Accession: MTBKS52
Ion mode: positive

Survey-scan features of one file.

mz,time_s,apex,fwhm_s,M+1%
121.124,743,5.1e0,3,-
100.510,744,4.4e1,6,-
182.985,744,3.7e1,4,-
102.096,744,1.4e1,13,-
141.992,744,2.0e1,4,-
110.527,744,7.1e0,4,-
124.966,745,1.1e1,3,-
125.967,745,9.1e0,4,-
394.363,745,8.1e0,3,-
178.992,745,8.1e0,4,-
102.024,745,5.1e0,4,-
522.367,746,3.7e1,10,-
111.713,746,4.1e0,4,-
101.510,747,1.0e1,4,-
245.890,747,9.1e0,5,-
143.965,747,3.9e1,17,-
113.970,747,3.7e1,5,-
142.997,747,1.1e1,4,-
114.018,747,6.1e0,9,-
145.958,748,2.1e1,6,-
110.023,749,3.7e1,31,-
243.895,749,1.7e1,5,-
137.972,749,1.4e1,6,-
517.384,749,1.1e1,7,-
185.985,749,5.1e0,7,-
100.956,749,5.1e0,6,-
112.524,750,2.3e1,4,-
512.418,750,2.1e1,5,-
111.524,750,4.2e1,36,-
149.965,751,8.1e0,6,-
115.971,752,3.0e1,14,-
111.980,752,8.1e0,4,-
101.014,752,7.1e0,6,-
213.895,752,5.8e0,5,-
117.963,752,1.7e1,10,-
279.162,752,7.1e0,6,-
141.003,753,2.7e1,18,-
522.387,753,2.1e1,5,-
158.004,753,1.2e1,5,-
138.990,753,7.2e0,5,-
143.969,754,3.9e1,6,-
128.961,754,1.2e1,6,-
112.956,754,6.1e0,8,-
155.970,754,6.1e0,5,-
186.985,755,2.3e1,5,-
183.967,755,8.1e0,5,-
143.964,755,4.3e1,5,-
100.015,755,1.9e1,11,-
155.003,755,1.7e1,4,-
101.073,756,1.3e1,10,-
430.319,756,4.1e0,5,-
112.521,756,2.8e1,5,-
114.018,756,1.3e1,5,-
113.970,757,3.6e1,25,-
130.969,757,1.0e1,5,-
124.967,757,8.1e0,3,-
126.975,757,6.1e0,5,-
110.523,757,5.6e0,9,-
517.386,758,9.1e0,3,-
124.958,758,4.1e0,5,-
243.894,758,2.5e1,2,-
522.369,758,1.6e1,4,-
159.972,758,9.1e0,4,-
438.407,758,6.1e0,5,-
115.970,759,2.8e1,17,-
137.973,760,1.3e1,3,-
295.894,760,4.1e0,5,-
158.967,760,2.4e1,10,-
473.352,760,1.9e1,8,-
474.362,760,6.1e0,5,-
100.963,761,6.1e0,5,-
468.402,762,2.3e1,7,-
205.094,762,7.1e0,5,-
109.976,762,4.1e0,4,-
429.329,762,3.4e1,12,-
182.966,762,2.8e1,4,-
243.890,762,2.2e1,6,-
158.013,762,9.1e0,3,-
102.094,762,8.1e0,5,-
141.000,763,2.5e1,6,-
186.989,764,2.7e1,6,-
223.996,764,2.1e1,14,-
138.982,765,1.2e1,4,-
254.923,765,5.5e0,4,-
240.889,765,5.1e0,3,-
512.419,766,1.2e1,5,-
101.514,766,9.1e0,7,-
143.964,766,4.0e1,10,-
186.983,766,3.8e1,4,-
145.959,766,2.2e1,12,-
101.015,767,1.2e1,4,-
408.375,767,1.1e1,3,-
112.975,767,1.0e1,4,-
126.976,767,5.1e0,5,-
337.290,768,1.7e1,2,-
363.318,768,1.6e1,7,-
430.342,768,7.1e0,4,-
137.970,769,1.1e1,5,-
182.196,769,5.1e0,4,-
482.428,769,4.1e0,3,-
